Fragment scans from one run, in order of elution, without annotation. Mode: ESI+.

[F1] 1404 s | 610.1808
355.0679 (100) / 285.0081 (39) / 221.0830 (31) / 299.0602 (22) / 149.0441 (20) / 281.0497 (17) / 239.0936 (13) / 400.9828 (12) / 415.0344 (10) / 184.0720 (8) /
418.9921 (7) / 344.9749 (7) / 266.9973 (6) / 167.0547 (4) / 225.0414 (4)

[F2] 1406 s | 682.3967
637.3386 (100) / 581.2773 (49) / 353.1861 (29) / 525.2142 (7)

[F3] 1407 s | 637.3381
353.1860 (100) / 581.2821 (88) / 637.3394 (86) / 525.2206 (25) / 165.0303 (16) / 297.1237 (13) / 581.1989 (10) / 241.0611 (7) / 525.1534 (6) / 393.0845 (4)

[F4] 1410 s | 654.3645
637.4253 (100) / 636.3821 (24) / 469.4139 (16) / 591.5906 (15) / 609.5924 (13) / 573.4652 (7) / 594.3729 (6) / 596.5432 (6)

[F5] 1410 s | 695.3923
637.3374 (100) / 581.2762 (43) / 184.0723 (28) / 353.1860 (17) / 532.7888 (4) / 92.8752 (4)

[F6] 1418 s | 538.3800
184.0723 (100) / 104.1065 (56) / 538.3837 (51) / 478.8629 (34) / 419.8502 (16) / 520.3730 (14) / 322.9133 (8) / 304.9026 (5) / 417.0328 (5) / 301.0573 (4)

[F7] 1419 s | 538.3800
520.4138 (100) / 521.2123 (28) / 184.0025 (21) / 505.0774 (11) / 493.3889 (7)

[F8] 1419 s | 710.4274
637.3380 (100) / 581.2756 (52) / 353.1862 (26) / 184.0731 (9) / 100.1117 (8) / 710.4329 (7) / 525.2074 (7) / 266.1844 (5) / 277.6902 (5)

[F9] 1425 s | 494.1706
449.3990 (100) / 476.4300 (52) / 475.4250 (26) / 431.4119 (25) / 477.3836 (14) / 448.2657 (13) / 445.1592 (10) / 434.4312 (8) / 184.1275 (7) / 459.3615 (6) /
458.3644 (5) / 450.4852 (5) / 307.1660 (4)

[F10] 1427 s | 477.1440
460.3159 (100) / 459.4505 (58) / 458.8065 (14) / 419.3669 (11) / 370.1900 (11) / 417.3498 (11) / 341.3584 (7) / 431.4479 (6) / 441.3935 (5) / 395.2328 (5) /
396.3839 (5) / 403.3495 (4) / 414.0103 (4) / 222.1436 (4) / 265.2358 (4) / 389.6929 (4)

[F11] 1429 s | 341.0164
324.9440 (100) / 323.3043 (78) / 281.2940 (63) / 326.1031 (35) / 322.2981 (31) / 299.2347 (26) / 285.2855 (24) / 305.2945 (17) / 295.2373 (14) / 283.1218 (14) /
267.2748 (12) / 209.1276 (10) / 277.2648 (7) / 239.2327 (7) / 282.1359 (7) / 307.8213 (7) / 137.1268 (7) / 284.2189 (7)

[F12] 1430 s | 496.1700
478.2965 (100) / 184.0540 (18) / 479.3812 (16) / 451.4023 (13) / 433.4166 (9) / 355.2827 (7)

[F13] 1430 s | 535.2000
476.8676 (100) / 417.8547 (36) / 320.9172 (18) / 475.8686 (13) / 302.9056 (10) / 451.8587 (8) / 358.8419 (8) / 434.8555 (5) / 351.7005 (5)

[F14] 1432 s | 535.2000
517.3980 (100) / 516.4861 (36) / 475.3272 (21) / 477.2975 (18) / 518.4100 (17) / 489.6898 (14) / 499.1337 (13) / 527.0731 (13) / 446.4612 (10) / 194.9420 (10) /
476.1522 (9) / 341.1284 (9) / 526.2780 (9) / 461.3224 (8) / 500.2074 (8) / 472.2403 (8) / 490.4398 (7) / 503.1635 (7)

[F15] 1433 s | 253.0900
235.1755 (100) / 211.0824 (58) / 195.0138 (44) / 217.2570 (33) / 193.1109 (21) / 207.2340 (15) / 236.1895 (5) / 197.1368 (5)

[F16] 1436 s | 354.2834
103.0319 (100) / 175.0303 (71) / 337.1894 (31) / 336.3478 (10)

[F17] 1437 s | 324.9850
307.2656 (100) / 306.3024 (17) / 265.2241 (16) / 279.2483 (10) / 283.2427 (9) / 289.3131 (9) / 233.1693 (8) / 137.1000 (8) / 280.1829 (7) / 123.1327 (6) /
211.0670 (6) / 151.1132 (5) / 267.1864 (5) / 237.1823 (5) / 191.2452 (5) / 223.0941 (5) / 308.2895 (5) / 167.0769 (4)

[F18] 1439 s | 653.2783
597.2167 (100) / 541.1545 (62) / 653.2775 (38) / 329.0957 (18) / 409.0616 (16) / 485.0926 (5) / 99.0259 (5)

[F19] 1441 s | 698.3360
597.2159 (100) / 653.2781 (87) / 541.1543 (40) / 184.0722 (13) / 329.0955 (7) / 409.0605 (6)

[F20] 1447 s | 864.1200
818.6078 (100) / 845.6670 (73) / 846.7279 (70) / 678.7130 (59) / 776.8007 (46) / 679.6588 (32) / 777.7711 (30) / 819.7128 (28) / 804.6627 (25) / 576.3888 (25) /
656.5967 (17) / 208.0254 (14) / 762.5919 (12) / 723.5356 (12) / 805.6709 (11) / 806.6730 (10) / 765.8278 (10) / 847.6721 (10)

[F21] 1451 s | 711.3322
694.4271 (100) / 649.7104 (58) / 614.7133 (52) / 695.3860 (47) / 667.5466 (46) / 652.0179 (46) / 631.6019 (44) / 654.5305 (33) / 703.8901 (29) / 184.0944 (27) /
677.7063 (25) / 571.6161 (24) / 519.7258 (19) / 590.7052 (18) / 653.5819 (17) / 589.5570 (15) / 650.5465 (14) / 339.3702 (14)

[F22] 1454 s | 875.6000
817.5947 (100) / 690.7666 (69) / 857.7312 (60) / 761.5863 (22) / 858.7740 (18) / 788.5769 (14) / 843.5720 (14) / 818.5095 (13) / 815.6951 (13) / 584.4396 (10) /
746.3021 (10) / 311.3100 (9) / 816.6094 (9) / 632.5098 (9) / 789.6838 (8) / 591.3591 (8) / 857.0797 (8) / 363.2877 (8)

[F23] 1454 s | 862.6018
207.9968 (100) / 184.0723 (97) / 677.5419 (19) / 655.5637 (18) / 120.9655 (14) / 219.1742 (11) / 775.5289 (10) / 336.1905 (8) / 110.0216 (4) / 404.7494 (4) /
747.9200 (4) / 525.3450 (4) / 470.2220 (4) / 176.1037 (4) / 339.1570 (4) / 168.9245 (4) / 230.8245 (4)

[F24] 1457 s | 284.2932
266.2762 (100) / 239.2049 (78) / 267.0920 (33) / 224.1127 (12) / 226.8108 (12) / 130.0880 (9) / 193.0505 (9) / 224.9952 (8) / 197.1438 (6) / 231.2212 (5) /
169.0848 (5) / 166.2115 (5) / 154.1552 (5) / 125.0458 (4) / 179.0920 (4)

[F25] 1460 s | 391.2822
148.9695 (100) / 279.1183 (93) / 113.0436 (32) / 260.9865 (22) / 166.9871 (20) / 373.2650 (15)

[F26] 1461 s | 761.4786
184.0722 (100) / 191.1418 (28) / 185.0760 (11) / 151.0744 (8) / 207.1367 (6) / 135.0798 (6) / 124.9990 (5)

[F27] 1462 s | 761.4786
716.4226 (100) / 698.4200 (79) / 660.3374 (12) / 183.9547 (12) / 410.2739 (9) / 207.0512 (9) / 548.3362 (9) / 743.4238 (8) / 576.5972 (8) / 642.4109 (6)

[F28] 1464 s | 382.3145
103.0341 (100) / 175.0049 (60) / 364.3755 (51) / 365.3003 (35) / 337.1306 (27) / 322.2673 (9) / 347.3049 (4)

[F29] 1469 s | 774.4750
756.5487 (100) / 589.5665 (23) / 716.4564 (14) / 633.6674 (11) / 184.0497 (10) / 757.5961 (10) / 715.4362 (9) / 742.7350 (7) / 653.3279 (7) / 738.7959 (7) /
711.5448 (6) / 410.3562 (5) / 390.1726 (5) / 675.6141 (5) / 755.6434 (5) / 730.6550 (5) / 729.4822 (4) / 667.1499 (4)

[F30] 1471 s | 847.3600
184.0722 (100) / 195.0347 (65) / 116.9675 (43) / 209.0504 (30) / 717.2535 (25) / 185.0757 (10) / 369.1779 (7)

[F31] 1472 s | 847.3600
653.3835 (100) / 195.0258 (34) / 369.1923 (32) / 815.3809 (22) / 829.6986 (18) / 209.0268 (18) / 662.7551 (12) / 729.6237 (11) / 828.7168 (11) / 717.4088 (11) /
641.2477 (10) / 728.6530 (9) / 447.2980 (5) / 779.7472 (5) / 797.7808 (5) / 811.5310 (5) / 563.3234 (5) / 184.1731 (4)

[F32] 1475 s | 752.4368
369.1808 (100) / 100.1117 (24) / 447.1676 (23) / 184.0723 (15) / 181.0235 (5) / 621.3041 (5)

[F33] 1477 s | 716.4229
671.3741 (100) / 698.6635 (20) / 410.1265 (20) / 670.4417 (13) / 207.1337 (9) / 548.2454 (9) / 660.4301 (8) / 575.6086 (8) / 699.4784 (6) / 653.5464 (6) /
672.0247 (5) / 604.4928 (5)

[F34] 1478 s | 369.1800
181.0013 (100) / 351.2972 (42) / 309.2112 (38) / 327.1669 (18) / 281.1418 (15) / 295.1702 (11) / 352.2808 (11) / 324.2622 (11) / 350.3484 (9) / 333.3730 (7) /
147.1131 (5) / 307.3011 (5) / 323.3775 (5) / 326.2709 (5)

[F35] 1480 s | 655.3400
370.1900 (100) / 371.1702 (91) / 599.3381 (67) / 369.1537 (63) / 449.1880 (31) / 448.2235 (28) / 447.2493 (13) / 598.4117 (11) / 638.3154 (10) / 637.4421 (8) /
623.3795 (7)

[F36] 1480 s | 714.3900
669.3276 (100) / 613.2654 (59) / 369.1808 (20) / 557.2029 (12) / 184.0721 (8)

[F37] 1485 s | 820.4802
184.0723 (100) / 720.3747 (7) / 540.0516 (6) / 483.3717 (6) / 575.7874 (6) / 111.0925 (6) / 500.3149 (5) / 342.9194 (5) / 161.1519 (5) / 540.3898 (5) /
572.7793 (5) / 742.4208 (5) / 739.9205 (5) / 799.9775 (5) / 111.0097 (4)

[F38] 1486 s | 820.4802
802.5112 (100) / 635.6325 (89) / 789.5330 (76) / 773.4707 (51) / 679.6512 (17) / 776.4595 (14) / 784.2885 (14) / 617.6439 (12) / 760.5997 (10) / 803.5399 (9) /
787.7264 (9) / 762.6531 (9) / 761.6289 (8) / 634.6090 (8) / 788.5515 (7) / 701.8717 (7) / 733.6266 (7) / 184.0841 (7)

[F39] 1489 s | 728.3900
655.4758 (100) / 670.3977 (74) / 669.5507 (48) / 710.2826 (42) / 654.4592 (27) / 630.5143 (22) / 371.2485 (12) / 587.5833 (11) / 653.3356 (10) / 665.5468 (10) /
608.7449 (10) / 711.1685 (9) / 184.0063 (9) / 683.4974 (9) / 370.1818 (7) / 647.6444 (7) / 598.5781 (6) / 652.4175 (6)

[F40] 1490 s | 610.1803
355.0681 (100) / 285.0081 (30) / 221.0831 (27) / 299.0604 (20) / 149.0441 (15) / 281.0498 (14) / 239.0934 (12) / 400.9828 (11) / 415.0342 (9) / 418.9940 (7) /
344.9735 (5)

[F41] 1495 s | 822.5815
650.4629 (100) / 772.6031 (53) / 804.6017 (51) / 790.5621 (22) / 704.4996 (16) / 754.5619 (16) / 786.7128 (15) / 184.0765 (12) / 637.6991 (8)

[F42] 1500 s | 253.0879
235.1643 (100) / 211.0249 (68) / 195.0356 (57) / 217.2571 (25) / 193.0196 (15) / 207.1697 (10) / 236.0911 (8) / 151.1590 (6) / 210.2144 (6) / 179.1542 (5) /
197.1726 (4) / 212.0017 (4) / 169.0788 (4)

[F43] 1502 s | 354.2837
103.0429 (100) / 175.0609 (71) / 337.2303 (31) / 336.3131 (8) / 266.9899 (6)

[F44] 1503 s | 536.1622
299.0606 (100) / 281.0500 (72) / 149.0442 (56) / 415.0350 (40) / 344.9750 (26) / 318.1439 (15) / 167.0546 (13) / 359.0272 (13) / 221.0836 (11) / 341.0166 (10) /
223.0625 (9) / 417.8551 (8) / 326.9641 (8) / 476.8695 (6) / 239.0942 (6) / 225.0419 (5)

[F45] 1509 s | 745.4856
700.4143 (100) / 644.5103 (74) / 191.0302 (55) / 588.4111 (34) / 410.1515 (26) / 532.1570 (22) / 727.4717 (13) / 508.3457 (11) / 643.7811 (9) / 604.6162 (6) /
647.6237 (6) / 685.4194 (6) / 642.3899 (6) / 728.5939 (5) / 325.2934 (5)

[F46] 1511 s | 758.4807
183.9966 (100) / 503.1196 (78) / 281.0200 (67) / 429.1479 (41) / 740.4091 (33) / 699.5415 (21) / 415.0705 (13) / 355.0350 (12) / 573.6219 (11) / 341.0117 (11) /
741.5096 (11) / 700.6418 (8) / 504.2013 (6) / 660.6714 (6) / 726.5466 (6) / 706.1155 (5) / 430.1925 (5) / 617.6493 (5)

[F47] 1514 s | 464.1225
446.4608 (100) / 447.2568 (77) / 445.3771 (59) / 419.2891 (49) / 404.3918 (12) / 334.2767 (7) / 428.4139 (6) / 427.4083 (6) / 401.3420 (6) / 403.4235 (5) /
418.4382 (5) / 177.1582 (5) / 171.0415 (4) / 310.2904 (4) / 429.2140 (4)

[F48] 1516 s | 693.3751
675.3951 (100) / 508.4515 (37) / 676.5013 (28) / 552.5295 (27) / 578.5898 (24) / 595.6359 (22) / 505.3715 (19) / 437.3003 (19) / 656.7509 (18) / 633.3245 (17) /
635.3240 (16) / 550.6198 (15) / 636.9075 (15) / 661.4106 (15) / 561.2744 (14) / 615.4191 (13) / 608.2020 (12) / 507.2408 (10)

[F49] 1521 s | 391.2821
148.9814 (100) / 279.0762 (100) / 113.0796 (39) / 260.9714 (26) / 166.9695 (26) / 373.1940 (12)

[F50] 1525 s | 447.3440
289.1172 (100) / 431.0949 (94) / 141.0385 (91) / 429.2821 (49) / 307.1531 (43) / 85.0963 (23) / 447.3500 (13) / 430.2937 (8) / 411.3837 (7) / 387.3125 (7) /
149.1024 (6) / 389.2877 (6) / 384.2406 (5) / 335.0288 (5) / 402.2877 (5) / 294.3350 (4) / 289.8252 (4) / 366.3031 (4)

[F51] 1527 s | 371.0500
195.0350 (100) / 116.9676 (15) / 329.0060 (11) / 310.9955 (10) / 268.9485 (8) / 371.0527 (6)

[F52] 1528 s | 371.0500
329.0376 (100) / 355.0230 (30) / 353.1968 (30) / 259.1433 (27) / 195.0051 (24) / 310.9078 (18) / 295.0034 (14) / 241.2026 (14) / 129.0703 (11) / 146.9819 (8) /
325.2818 (6) / 352.3539 (5) / 326.2921 (5) / 269.0607 (4)

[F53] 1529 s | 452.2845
407.2325 (100) / 434.3216 (60) / 435.2725 (21) / 389.2870 (15) / 258.2360 (10) / 392.2564 (8) / 394.2888 (5)

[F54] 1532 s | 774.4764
756.5970 (100) / 674.6439 (39) / 589.6073 (31) / 633.6858 (19) / 184.0516 (18) / 757.7117 (13) / 738.5701 (9) / 339.3044 (7) / 687.4318 (6) / 390.3875 (5) /
489.4456 (4) / 517.3497 (4) / 516.3918 (4)

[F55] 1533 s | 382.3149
103.0744 (100) / 364.3070 (57) / 175.1146 (55) / 337.2758 (20) / 365.3080 (19) / 322.2096 (16) / 346.3503 (7) / 336.3571 (7) / 118.9996 (4)

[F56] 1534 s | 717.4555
191.1418 (100) / 184.0721 (86) / 659.8602 (7) / 470.0912 (6) / 149.0528 (6) / 605.0065 (6) / 121.0383 (5) / 390.0882 (5) / 159.9046 (5) / 218.8359 (5)

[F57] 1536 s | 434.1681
237.0779 (100) / 98.9838 (12) / 163.0596 (11)

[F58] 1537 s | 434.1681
385.1229 (100) / 237.0898 (30) / 417.1632 (23) / 416.4842 (11) / 389.2988 (4)

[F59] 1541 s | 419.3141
275.0279 (100) / 127.0332 (64) / 293.1342 (49) / 401.2915 (46) / 363.1764 (13) / 149.0002 (12) / 359.0587 (12) / 345.2259 (11) / 374.2247 (11) / 383.3801 (11) /
265.2253 (9) / 361.0334 (7) / 195.0099 (7) / 373.0517 (6) / 356.3427 (6) / 123.0320 (5) / 402.1685 (5) / 313.1495 (5)

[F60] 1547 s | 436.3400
391.2740 (100) / 387.1463 (46) / 419.2358 (21) / 418.3632 (16) / 239.0239 (7) / 237.0831 (5)

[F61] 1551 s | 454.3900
409.3090 (100) / 135.0399 (76) / 391.3502 (75) / 436.3841 (74) / 437.3698 (69) / 394.1555 (20) / 395.2794 (14) / 351.3254 (9) / 373.4019 (9) / 418.4088 (8) /
422.3606 (7) / 95.0843 (7) / 356.4040 (7) / 408.2655 (6) / 309.3338 (6) / 307.1975 (5) / 392.2910 (5) / 341.3143 (5)

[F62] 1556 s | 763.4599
578.5702 (100) / 715.5125 (19) / 745.4252 (15) / 698.5848 (12) / 577.5404 (12) / 183.9984 (11) / 728.4261 (6) / 665.5676 (5)

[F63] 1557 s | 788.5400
603.5616 (100) / 770.5472 (19) / 647.6088 (11) / 183.9665 (9) / 756.5741 (5)

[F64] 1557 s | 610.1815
285.0081 (100) / 355.0679 (76) / 149.0441 (49) / 221.0831 (48) / 299.0601 (41) / 281.0497 (30) / 400.9823 (26) / 239.0934 (25) / 311.2932 (16) / 344.9737 (15) /
418.9937 (14) / 266.9969 (14) / 167.0543 (11) / 225.0410 (7) / 184.0727 (6) / 415.0349 (5) / 268.9770 (4)

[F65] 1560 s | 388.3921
343.1329 (100) / 325.1732 (71) / 371.2162 (61) / 296.3715 (59) / 370.3218 (55) / 307.3054 (11) / 163.0763 (10) / 285.2017 (8) / 247.2567 (7) / 353.2059 (7) /
100.1229 (7) / 297.2603 (6) / 139.0420 (6) / 309.2126 (6) / 328.1612 (6) / 314.2692 (5) / 323.3998 (4) / 267.1081 (4)

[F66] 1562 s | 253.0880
235.1595 (100) / 211.0189 (71) / 195.0222 (70) / 217.1204 (15) / 193.1296 (13) / 207.1852 (8) / 179.1315 (7) / 123.1230 (5) / 168.9232 (5) / 151.0801 (5) /
197.1668 (5) / 177.0984 (4)

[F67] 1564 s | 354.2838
103.0385 (100) / 175.0305 (68) / 337.2073 (39) / 336.2313 (9) / 266.9406 (6)

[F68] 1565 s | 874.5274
689.6390 (100) / 856.5516 (78) / 824.6296 (19) / 842.7728 (16) / 787.4910 (13) / 773.6125 (12) / 857.5365 (12) / 814.6151 (11) / 756.5785 (8) / 813.6572 (6) /
702.6393 (6) / 524.4655 (5) / 838.5726 (5) / 183.9402 (5) / 839.5518 (5) / 716.4517 (4) / 789.6390 (4) / 820.7933 (4)

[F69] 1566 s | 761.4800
219.0959 (100) / 183.9787 (31) / 744.4871 (26) / 743.7164 (19) / 576.5627 (17) / 688.3810 (15) / 632.3303 (9) / 203.0681 (7) / 716.5071 (6) / 702.9749 (5) /
520.2305 (5) / 718.5374 (5) / 742.6971 (5) / 185.0412 (5) / 282.0766 (4)

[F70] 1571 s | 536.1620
299.0601 (100) / 281.0496 (73) / 149.0440 (56) / 415.0344 (44) / 344.9744 (22) / 359.0268 (16) / 167.0543 (11) / 223.0621 (11) / 221.0827 (11) / 341.0158 (10) /
417.8540 (8) / 476.8680 (8) / 239.0932 (6) / 326.9639 (6)

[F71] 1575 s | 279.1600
205.0664 (100) / 261.1539 (43) / 148.9500 (27) / 243.2759 (8) / 166.9627 (8) / 237.2878 (5) / 219.2363 (4)

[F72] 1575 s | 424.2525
310.9199 (100) / 100.1118 (82) / 109.1016 (51) / 236.0016 (48) / 197.8459 (44) / 367.8571 (37) / 128.8425 (35) / 136.1047 (33)

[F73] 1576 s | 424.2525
406.3451 (100) / 407.3656 (68) / 379.3336 (56) / 405.3934 (28) / 361.2664 (22) / 366.2398 (19) / 230.2779 (19) / 364.3156 (15) / 367.2216 (10) / 157.1217 (8) /
183.1843 (7) / 415.4411 (6) / 109.1091 (5) / 123.1449 (5) / 265.1974 (5) / 326.4019 (5) / 136.8628 (5) / 301.2035 (4)

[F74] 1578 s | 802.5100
617.5995 (100) / 784.6914 (61) / 661.5624 (11) / 183.9693 (9) / 784.0253 (9) / 715.5187 (8) / 770.5728 (8) / 704.6274 (7) / 618.4144 (6) / 743.6512 (6) /
620.4180 (5) / 517.9152 (5) / 766.5830 (4) / 683.4536 (4) / 726.4921 (4) / 772.7823 (4)

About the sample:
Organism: Mus musculus
Instrument: LTQ Orbitrap Velos
Sample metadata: time: 2 days; method: lipidomics LC-MS/MS positive mode, LTQ Orbitrap Velos; material: lung
Study: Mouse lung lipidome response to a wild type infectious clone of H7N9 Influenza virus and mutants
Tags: omics, lipidomics, H7N9
MassIVE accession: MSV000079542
